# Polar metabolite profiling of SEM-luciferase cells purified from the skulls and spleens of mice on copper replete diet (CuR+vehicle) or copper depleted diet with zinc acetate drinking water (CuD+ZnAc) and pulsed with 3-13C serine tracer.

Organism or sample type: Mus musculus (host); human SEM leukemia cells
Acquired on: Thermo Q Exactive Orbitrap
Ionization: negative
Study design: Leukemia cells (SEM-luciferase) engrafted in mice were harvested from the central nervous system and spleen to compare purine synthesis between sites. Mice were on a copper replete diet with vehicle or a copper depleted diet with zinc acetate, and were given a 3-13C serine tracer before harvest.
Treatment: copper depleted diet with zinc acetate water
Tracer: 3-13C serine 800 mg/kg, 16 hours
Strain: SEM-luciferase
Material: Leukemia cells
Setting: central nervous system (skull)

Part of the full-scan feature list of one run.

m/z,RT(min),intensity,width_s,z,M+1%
123.015,2.06,7.3e5,95,-,-
366.064,2.06,6.9e5,10,-,-
413.065,2.06,6.7e5,9,-,-
236.106,2.06,6.3e5,32,-,-
448.308,2.06,6.1e5,11,-,-
297.171,2.06,6.0e5,22,-,-
199.134,2.06,5.5e5,20,-,-
215.166,2.06,5.3e5,10,-,-
211.098,2.06,5.1e5,20,-,-
389.129,2.06,4.9e5,10,-,-
177.092,2.06,4.6e5,16,-,-
201.150,2.06,4.5e5,20,-,-
816.544,2.06,4.1e5,46,-,-
354.963,2.06,4.0e5,10,-,-
225.150,2.06,3.9e5,18,-,-
464.316,2.06,3.7e5,17,-,-
225.114,2.06,3.7e5,9,-,-
134.895,2.06,3.5e5,9,-,-
299.187,2.06,3.3e5,30,-,-
101.036,2.06,3.1e5,71,-,-
181.054,2.06,2.9e5,10,-,-
349.204,2.06,2.7e5,9,-,-
115.040,2.06,2.7e5,17,-,-
271.192,2.06,2.7e5,13,-,-
264.159,2.06,2.7e5,9,-,-
351.219,2.06,2.5e5,10,-,-
273.171,2.06,2.2e5,9,-,-
129.092,2.08,3.8e6,5,-,-
212.012,2.08,1.8e6,11,1,18
221.082,2.08,1.6e6,37,-,-
212.075,2.08,1.4e6,49,-,-
211.134,2.08,6.9e5,21,-,-
227.185,2.08,3.9e5,8,-,-
299.150,2.08,3.7e5,13,-,-
227.129,2.08,3.5e5,26,-,-
141.092,2.08,2.9e5,13,-,-
285.127,2.08,2.9e5,9,-,-
323.170,2.08,2.6e5,9,-,-
457.266,2.08,2.2e5,10,-,-
254.698,2.10,1.8e6,17,3,41
